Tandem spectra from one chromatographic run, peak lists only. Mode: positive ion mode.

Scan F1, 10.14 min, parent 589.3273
589.3212 100
351.1201 25
587.2255 23
477.2575 18
375.2523 18
170.9783 13
477.1970 12
351.1556 9
165.0895 9
376.2488 9
485.2298 8
511.2123 8
282.0943 8
486.2292 8
586.3882 8
295.1920 7
483.2147 7
529.2432 6
503.2184 6
255.0772 6
587.4191 6
169.0210 6
484.2271 6
279.2376 6
561.0166 6
227.1347 6
513.3706 6
383.3168 5

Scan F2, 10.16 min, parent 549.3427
549.3371 100
520.2486 27
225.0704 16
461.2304 11
437.2039 11
521.2864 11
546.3696 10
547.2953 10
133.0645 8
307.0889 8
119.0849 8
435.2416 8
547.2262 8
377.1891 8
477.2557 7
508.2803 7
535.2499 7
546.2958 7
448.2313 7
433.2628 7
447.2150 7
521.2461 7
463.2132 7
309.1021 6
547.3767 6
313.2082 6
449.2753 6
475.2517 6

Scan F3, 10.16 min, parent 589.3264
589.3233 100
587.2279 59
587.4198 18
375.2500 18
477.2559 17
483.2296 14
511.2090 11
484.2214 10
529.2132 10
351.1214 10
586.3907 10
456.2306 9
513.2275 9
482.2119 9
486.2397 9
477.1966 8
519.2994 8
543.2310 8
514.2264 8
124.9982 8
331.2083 8
485.2353 8
235.1324 7
528.2007 7
282.0913 7
527.2048 7
170.9823 7
463.1806 7

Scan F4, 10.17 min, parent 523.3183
523.3183 100
411.1866 29
225.0751 29
435.2147 22
331.2257 21
450.2379 14
264.1215 11
495.2697 11
179.0691 9
240.1613 9
436.2148 9
332.2303 9
421.2032 9
521.3007 8
189.0703 8
321.8532 8
195.0260 8
278.9916 7
520.3889 7
495.3239 7
422.2383 6
133.0656 6
146.9801 6
451.2352 6
161.0537 6
295.1187 6
482.3335 6
412.1827 6

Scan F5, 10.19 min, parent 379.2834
379.2805 100
377.3054 22
297.2697 16
313.2044 15
170.0567 12
377.2049 11
107.0820 11
179.1437 11
155.0869 10
159.1170 10
345.0340 9
377.1284 8
180.1460 8
123.0805 8
155.0073 8
309.2567 7
111.9858 7
331.2114 7
143.0840 7
283.2568 7

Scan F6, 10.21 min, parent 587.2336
587.2264 100
511.2151 21
484.2211 17
483.2175 16
481.1921 11
513.2284 10
585.3808 10
527.2079 8
456.2274 8
514.2352 7
485.2326 7
543.2462 7
375.2556 7
584.4634 7
421.2592 7
455.2240 6
500.2158 6
482.2181 6
528.2095 6
512.2111 5
477.1965 5
505.2643 5
515.2476 5
422.2601 5
545.2446 5
263.1452 5
457.2399 5
454.2139 5

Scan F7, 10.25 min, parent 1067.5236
535.2702 100
536.2739 40
533.2538 24
534.2557 12
537.2741 10

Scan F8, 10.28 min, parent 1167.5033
535.2694 100
633.2271 32
536.2718 30
534.2598 20
533.2537 17
537.2708 17
634.2300 15
633.3541 5
394.3421 5
547.2324 5
635.2425 4
209.1168 4
388.1935 4
590.5244 4
546.2258 4

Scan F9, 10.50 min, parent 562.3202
503.2433 100
521.2539 75
420.2296 67
537.2478 51
493.2592 32
492.2130 23
504.2466 23
421.2338 20
477.2624 16
522.2552 15
475.2500 12
538.2502 10
477.1902 10
463.1780 10
494.2621 9
505.2274 9
478.2353 8
461.2319 7
488.2197 7
506.2278 7
464.2204 7
452.2175 7
405.2047 6
519.2377 5
491.2089 5
463.2128 4
449.2654 4
448.2244 4

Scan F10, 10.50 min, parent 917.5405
587.2258 100
588.2216 71
789.9828 32
677.9640 31
341.9340 22
587.2910 21
915.6516 17
453.9411 16
589.2377 15
565.9645 14
565.2355 14
100.0915 13
470.7334 12
308.1234 12
605.2252 11
915.6034 10
438.1972 9
678.9654 9
915.4546 9
566.2454 8
609.2146 8

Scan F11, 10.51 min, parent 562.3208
503.2438 100
521.2543 70
420.2306 55
537.2496 34
493.2610 26
492.2152 24
504.2462 23
421.2361 20
477.2646 17
522.2561 14
475.2477 14
538.2510 12
505.2236 11
477.1924 10
464.2206 7
488.2202 7
494.2604 7
491.2078 7
463.1748 6
547.2324 6
519.2378 5
452.2206 5
434.2451 5
506.2270 5
479.2436 5
449.2694 4
478.2379 4
462.2359 4

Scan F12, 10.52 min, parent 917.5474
587.2215 100
588.2205 25
606.2578 21
789.9842 21
677.9785 19
463.2768 16
589.2289 15
549.2409 15
275.2240 15
914.5050 14
164.0446 14
860.5768 14
309.2722 13
499.2661 12
790.9978 10

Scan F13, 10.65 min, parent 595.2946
595.2906 100
549.2485 28
550.2592 19
522.2507 15
476.2161 13
477.2595 12
567.2896 11
477.2211 10
593.2999 10
551.2626 8
464.2228 8
593.2187 8
523.2833 8
540.3148 8
592.2832 8
547.2703 8
592.4960 7
450.2354 7
489.2251 7
478.2709 6
503.2430 6
552.2516 6
155.1117 5
216.0091 5
175.1417 5
478.3457 5
495.1630 5
539.2758 5

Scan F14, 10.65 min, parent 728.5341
710.5165 100
548.4647 42
711.5240 24
176.1082 22
549.4683 16
194.1209 15
275.2130 13
726.4728 11
397.3203 11
566.4699 10
164.1058 9
567.4856 9
292.2259 8
610.4030 8
256.2612 8
712.5244 8
726.5826 7
533.4670 7
530.4528 7
115.0346 6
169.1037 6
148.1132 6
252.1364 6
709.4388 6
131.0851 6
233.1898 6
726.5284 6
144.1346 5

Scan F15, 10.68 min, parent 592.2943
494.1517 100
592.2922 63
503.2418 41
495.1563 39
568.2004 37
548.3171 26
546.2854 25
476.2489 21
505.2978 21
522.1443 19
465.2290 18
476.2144 18
505.2468 17
564.3022 16
590.3583 16
311.2840 16
547.2879 16
589.3318 16
567.1429 15
504.2443 15
248.1694 15
589.3997 15
496.1480 14
523.2975 14
467.1296 13
552.1473 13
396.2167 13
117.0936 13

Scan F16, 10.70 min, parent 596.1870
596.1835 100
494.1550 54
496.1510 29
568.1839 21
495.1568 19
497.1535 12
524.1467 10
550.1805 9
480.1357 9
551.1788 9
569.2001 8
508.1313 8
570.1866 8
495.1053 7
467.1297 7
493.1071 7
581.1578 7
509.1333 7
567.1440 7
522.1454 6
537.1506 6
552.2954 6
542.1980 6
523.1484 6
523.3018 6
504.2538 6
534.1495 5
553.1749 5

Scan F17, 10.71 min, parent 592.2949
494.1528 100
592.2913 56
503.2419 27
568.1842 22
493.1073 21
495.1524 20
504.2555 17
567.1459 16
546.2957 16
564.2934 15
433.2228 15
550.1715 13
523.3079 12
589.4915 11
590.4843 11
589.4100 11
565.2919 11
581.1669 11
447.2250 10
506.2189 10
415.2764 10
575.3005 10
500.9601 10
548.3042 10
550.2903 10
432.2204 10
552.2985 10
401.6510 9

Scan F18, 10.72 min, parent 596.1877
596.1806 100
494.1523 71
496.1522 41
568.1855 21
550.1717 17
495.1562 17
570.1871 14
522.1515 14
553.1579 10
497.1717 10
571.1887 9
523.2941 9
569.2044 9
567.1428 9
397.3326 8
523.1352 8
550.2914 8
551.1827 8
569.2618 8
482.1028 7
567.2808 7
594.2919 7
467.1246 7
509.1854 7
481.1305 7
549.3049 7
551.2637 7
468.1219 6

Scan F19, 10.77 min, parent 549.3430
549.3383 100
225.0762 17
179.0696 12
165.0531 12
489.3048 11
377.1937 11
161.0582 10
207.0600 10
151.0723 10
411.3743 10
267.0868 9
226.0764 9
214.1598 8
546.4679 8
292.6788 8
133.0874 8
45.0653 8
188.1875 8
381.1570 7
167.0754 7
490.3264 7
133.0621 7
159.0928 7
534.3915 7
185.0793 6
189.0580 6
437.2118 6
533.2719 5

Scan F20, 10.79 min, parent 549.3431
549.3383 100
225.0747 11
161.0595 11
179.0715 11
185.0766 10
207.0632 10
547.3782 8
151.0752 8
133.0614 7
490.3050 5
489.3171 5
228.1054 5
120.0170 5
351.2160 5
226.0860 5
211.9739 4
321.1273 4
138.0932 4
197.0792 4
547.4251 4
189.0554 4
277.1666 4
148.1098 4
358.2223 4
180.0754 4
534.5178 4
377.1854 4
225.1127 3

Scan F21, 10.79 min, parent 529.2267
529.2219 100
456.2284 25
225.0766 20
441.2043 17
527.3672 15
457.2285 13
183.0609 12
442.2133 11
185.0783 11
511.2023 10
261.2357 9
355.2087 9
458.2472 9
440.1827 8
459.2491 8
100.0160 8
281.1369 8
163.0400 7
452.2057 7
133.0635 7
186.1003 7
189.0543 6
483.2311 6
207.0643 6
179.0787 6
301.2206 5
105.0653 5
443.2131 5

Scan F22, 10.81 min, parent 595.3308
595.3271 100
537.2484 23
550.2839 12
509.2557 11
507.2718 8
523.3084 7
521.2949 6
494.2397 6
537.7627 6
549.2856 6
496.3199 5
593.5675 5
518.2558 5
593.2672 5
144.0858 4
538.2473 4
445.1833 4
243.0301 4
283.2577 4
109.0994 4
408.2263 4
508.2789 4
593.3075 4
593.4973 4
335.2359 3
593.4305 3
497.3288 3
534.2659 3

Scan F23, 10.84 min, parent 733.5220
733.5177 100
474.3766 14
180.0267 14
731.4810 13
272.2677 12
155.0993 11
265.2207 10
475.3894 9
408.2303 9
134.0444 9
242.0730 8
495.3265 8
380.2441 8
230.0651 7
620.3893 7
600.5083 7
365.2141 7
426.2545 7
543.9268 7
236.0767 7
203.0985 6
591.5247 6
271.0693 6
496.3647 6
338.2797 6
273.2650 6
478.2784 6
715.5183 6

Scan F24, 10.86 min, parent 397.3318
397.3292 100
161.1315 8
395.3349 5
107.0841 5
223.1525 4
149.1298 4
395.1527 4
254.1992 4
130.0785 4
315.3006 4
165.1316 4
312.2533 4
135.1119 3
241.2073 3
169.1037 3
173.1335 3
115.0731 3
125.1317 3
301.3020 3
378.2485 3
121.0994 3
143.0818 3
252.1838 3
109.1161 3
198.1437 3
175.1483 3
325.2430 3
253.1948 3

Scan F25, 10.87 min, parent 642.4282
642.4191 100
640.4446 15
625.2139 12
155.1043 10
199.1451 8
355.2466 8
395.2515 8
581.3973 8
639.9513 8
565.1903 8
580.2485 8
611.1846 8
585.2142 7
593.1973 7
226.1393 7
265.1106 7
215.0690 7
118.1246 7
396.2564 7
520.1884 7
626.2875 7
627.2983 7
109.1034 7
135.0738 7
144.0685 6
535.1801 6
628.2134 6
173.1288 6

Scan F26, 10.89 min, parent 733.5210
733.5113 100
731.4792 24
320.2537 12
731.5289 11
272.2556 10
362.2336 10
253.0757 10
248.2226 9
265.2155 9
254.2459 9
112.0383 8
275.1985 8
210.9301 8
134.0452 8
408.2476 8
180.0897 8
235.0634 8
715.5044 8
328.2476 8
425.2534 8
390.2187 7
699.5035 7
241.0160 7
349.1991 7
461.0883 7
479.2947 7
407.2440 7
274.2236 7

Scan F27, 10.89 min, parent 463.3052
463.3022 100
461.3214 9
445.8845 8
376.3079 8
451.3733 8
461.4749 8
427.3554 8
225.0772 7
397.3399 6
361.3314 6
183.9990 6

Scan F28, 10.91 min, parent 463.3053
463.3036 100
461.3826 10
461.4931 9
180.1298 8
351.1726 7
461.3435 7
361.3293 5
428.3657 5
298.2714 5

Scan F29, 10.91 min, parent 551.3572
549.3382 100
551.3533 98
549.2641 16
225.0743 16
185.0805 13
549.0227 12
139.0752 11
549.4421 11
437.2236 11
121.0663 10
208.0680 10
379.2071 9
161.0632 9
167.0717 9
549.4868 9
377.1984 8
205.0932 8
205.2043 7
289.1379 7
384.3364 7
548.2758 7
371.2710 7
391.2449 7
393.2379 7
207.0657 5
548.4883 5
161.0967 5
534.5236 5

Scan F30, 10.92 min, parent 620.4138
620.4100 100
617.4322 13
617.9338 12
397.3524 11
135.1133 9
599.4590 8
181.1322 8
609.9142 7
311.2979 7
158.1159 7
618.3421 7
159.1043 7
609.4387 6
600.4656 6

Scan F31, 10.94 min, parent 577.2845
577.2784 100
549.2795 43
575.3586 22
461.2324 18
521.2535 16
533.2479 14
561.2907 13
550.2774 13
503.2531 12
476.2572 10
461.1993 10
447.2219 10
531.2397 9
557.5036 9
460.2292 9
476.2194 9
493.2654 8
282.1934 8
311.2843 8
431.2289 8
450.2332 8
326.1781 8
330.1338 8
443.6532 8
433.2046 7
420.2294 7
422.2343 6
145.1001 6

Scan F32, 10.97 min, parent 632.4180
559.2654 100
619.2881 69
632.4109 57
549.2867 31
630.5190 29
587.2676 26
572.3905 24
211.0919 23
500.2113 22
630.4327 22
486.2255 21
629.4926 21
503.2435 21
629.4156 20
485.2390 20
473.2333 19
526.1934 17
630.4800 17
603.2166 17
614.5527 16
475.2275 16
565.4518 16
459.2060 15
515.2458 15
573.2339 15
217.1537 15
578.2805 14
235.0970 14

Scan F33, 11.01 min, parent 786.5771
606.5067 100
588.4976 65
572.5021 57
768.5596 52
300.2880 48
255.2099 41
273.2222 36
607.5109 35
589.5028 34
289.2142 29
573.5067 27
271.2056 27
143.0852 25
769.5650 24
590.5066 21
288.2317 18
438.3565 17
117.0674 15
272.2389 14
131.0841 14
259.2041 14
770.5658 14
171.1173 14
439.3614 13
574.5050 13
608.5110 12
290.2228 12
301.2935 12

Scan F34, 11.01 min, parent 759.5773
759.5728 100
647.4469 25
412.3339 12
432.3250 11
756.5125 10
535.3270 9
757.3828 8
757.5250 8
411.3465 8
500.3329 8
423.1865 8
703.4278 8
591.2337 7
171.1167 7
536.3234 7
648.4528 7
580.5112 7
581.4901 7
184.0726 7
391.2773 6
758.0366 6
756.2528 5
755.6142 5
412.3107 5
741.4946 5
401.2264 5

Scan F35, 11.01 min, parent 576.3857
576.3852 100
574.4031 13
549.2863 11
550.2629 10
133.0862 9
565.8923 9
574.5164 8
465.2547 8
573.9037 7
557.2839 7
549.2463 7
377.2846 6
566.3857 6
177.1119 6
301.2366 6
573.3845 6
573.4559 5
467.2462 5
211.1355 5
532.2526 5
241.0646 4
252.1488 4
439.7549 4
533.2442 4

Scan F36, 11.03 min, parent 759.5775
759.5713 100
412.3492 30
411.3423 19
368.3183 14
647.4415 14
757.5190 14
756.5932 13
535.3179 11
648.4515 10
432.3264 10
756.5049 10
703.4352 9
445.2715 9
413.2953 8
151.1129 8
338.8156 8
218.2041 8
575.4427 8
229.1370 7
343.2301 7
407.9210 7
412.7554 7
570.3777 7
757.2654 7
589.3593 7
413.2581 7
588.3555 6
391.2744 6

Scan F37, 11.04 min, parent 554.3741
554.3678 100
534.5261 30
278.2839 25
552.3926 19
264.2646 18
535.5217 16
552.3495 12
241.0714 11
378.2857 10
315.2160 9
536.5263 9
239.0547 9
319.6700 9
492.4986 9
551.6272 9
551.9127 9
188.1063 8
375.2977 8
198.1128 8
326.1672 8
384.2621 8
177.1076 8
244.1693 8
420.2626 8
373.2844 8
307.1235 8
265.2729 7
175.0289 7

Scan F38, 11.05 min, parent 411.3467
411.3448 100
394.3484 19
368.2258 12
395.3517 11
121.0974 10
308.3228 9
130.0649 7
125.1368 7
346.2267 7
386.9686 6
408.3123 6
172.1181 6
324.2854 6
409.3038 6
327.2684 5
163.1456 5
336.2810 5
409.2112 5
396.3725 5
328.2835 5
408.3707 4

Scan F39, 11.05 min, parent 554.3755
534.5227 100
278.2848 94
552.4023 89
241.0715 82
181.1160 81
551.8858 72
535.5261 69
551.4277 69
426.2789 66
551.3609 66
260.2307 64
551.6307 64
171.0334 61
385.2686 61
264.2647 60
190.0150 58
376.7421 58
419.2659 57
113.0997 56
165.0780 56
364.2305 56
183.1397 55
373.2701 55
552.3373 55
123.0801 54
404.2620 54
433.2921 53
403.2430 52

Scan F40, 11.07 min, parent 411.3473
411.3441 100
346.2212 9
409.1882 8
395.3267 8
391.3365 8
111.1160 7
125.1317 7
394.4102 7
156.0097 7
193.0149 7
379.2068 7
327.2635 7
394.3402 7
121.1036 6
134.0942 6
368.2306 5
392.2645 5
235.1469 5
408.3313 5
211.1366 5
395.3606 5
395.3934 5
188.0542 5
225.1659 5
409.3366 5

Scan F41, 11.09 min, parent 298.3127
298.3108 100
163.1468 10
204.7628 9

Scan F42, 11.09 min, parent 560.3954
560.3915 100
179.0711 59
197.0797 36
257.1057 36
558.3727 30
133.0679 24
151.0759 24
391.2065 21
198.0856 20
557.5174 17
180.0692 17
448.2655 17
546.5181 16
279.0810 14
558.8284 14
405.2462 14
229.8932 14
558.4789 13
389.2017 13
52.9462 13
215.7695 13
181.1260 11
336.1449 10
544.4777 10
318.1467 10
503.3388 9
557.4775 9
558.5338 8

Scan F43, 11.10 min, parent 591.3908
591.3891 100
479.2621 12
589.4412 8
589.3884 7
478.2658 7
334.1859 6
588.3593 6
367.3226 6
136.8745 6
531.1177 6
513.7220 5
223.1257 5
589.3317 5
535.3042 5
572.4434 5
367.1269 5
311.2951 4
588.4173 4

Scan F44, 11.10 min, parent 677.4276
677.4206 100
505.2788 22
674.4756 21
675.4642 20
279.0890 17
354.2543 15
506.2774 14
393.1596 14
618.4069 13
311.2209 12
547.2760 12
617.4028 12
576.5085 11
565.2960 10
674.5405 10
261.0763 10
193.1088 9
268.1697 9
505.3630 9
193.1282 9
675.5950 9
140.0510 9
566.3011 8
184.0774 8
233.0776 8
237.2423 8
329.2360 8
163.1129 8

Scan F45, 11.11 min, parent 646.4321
646.4294 100
644.4101 60
320.1501 24
472.2630 21
234.1496 19
228.1334 17
584.3896 16
586.3949 16
644.4924 16
644.5558 15
155.0027 15
474.2845 15
534.3087 14
274.1433 14
133.1035 12
256.1339 12
149.1317 12
280.1491 11
349.1988 11
182.1210 11
225.1116 11
246.1494 11
362.1484 11
207.1368 10
473.2794 10
241.1226 10
507.3097 10
639.3929 9

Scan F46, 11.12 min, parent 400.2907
400.2860 100
147.1203 16
368.2618 15
397.3895 15
398.3889 11
397.3633 11
146.0296 10
227.2386 9
299.2687 8
320.1430 8
140.0525 8
219.0912 7
216.1916 7
174.0650 7
398.2978 6
189.1651 6
175.1475 5
255.2135 5

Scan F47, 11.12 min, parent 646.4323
646.4260 100
644.4136 94
280.1534 22
234.1497 21
302.1374 20
534.3024 19
320.1466 17
205.0861 16
474.2854 16
216.0991 13
644.5289 13
362.1564 12
364.1868 12
262.1386 11
472.2629 11
644.5850 10
584.3990 10
587.3988 10
532.2747 9
207.1386 9
527.3890 9
585.3937 9
391.2171 8
550.4911 8
495.8585 8
549.4803 8
586.4101 8
224.1251 8

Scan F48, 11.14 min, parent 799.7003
411.3438 100
412.3473 33
618.5460 25
413.3424 15
797.5396 12
184.0760 11
780.5916 11
149.0346 10
163.1174 9
315.1693 9
145.1034 8
414.9562 8
310.1784 8
782.5448 6
796.5922 6
343.1730 6
620.5692 6
367.3262 6
549.4909 6
795.4752 5

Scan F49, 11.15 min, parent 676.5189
505.2770 100
617.4020 73
674.5366 66
279.0891 44
506.2868 42
565.2924 34
674.4636 34
618.4036 31
393.1529 31
673.4368 31
673.4796 28
354.2401 28
279.1708 27
207.1018 25
217.0845 22
658.3774 20
419.2634 19
522.3541 19
547.3086 19
394.1594 18
566.2855 17
453.1765 15
575.4931 15
205.0802 14
561.3396 14
642.4451 14
440.2789 13
673.1758 13

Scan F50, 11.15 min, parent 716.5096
716.5078 100
601.4198 8
714.4788 8
354.2553 7
304.2660 7
376.2226 7
698.5623 7
669.4048 6
713.4688 6
627.1985 5
277.2305 5
714.5585 5
163.0756 5
244.1474 5
435.2853 5
580.4530 5
159.1151 5
284.1811 5
437.3683 4
714.2743 4
533.2549 4
375.2944 4
265.1608 4
135.1146 4
372.2157 4
515.4484 4
712.5693 4
655.4682 4

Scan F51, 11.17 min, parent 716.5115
716.5030 100
260.2415 11
284.2271 9
416.3066 8
714.5727 8
392.2485 7
424.3390 7
217.2035 7
143.0862 7
395.1687 7
713.4683 7
113.0184 6
354.2468 6
185.0386 5
332.1767 5
563.5136 5
714.3612 5
159.1117 5
304.2554 4

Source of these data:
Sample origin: Cyanobacteria
Instrument: maXis
Preparation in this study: Crude extracts of field-collected cyanobacteria analysed by LC-MS/MS on a Bruker maXis instrument.
Material: field-collected marine cyanobacteria crude extract
Method: maXis LC-MS/MS
Dataset: Marine Cyanobacteria of Panamanian and Red Sea Origin
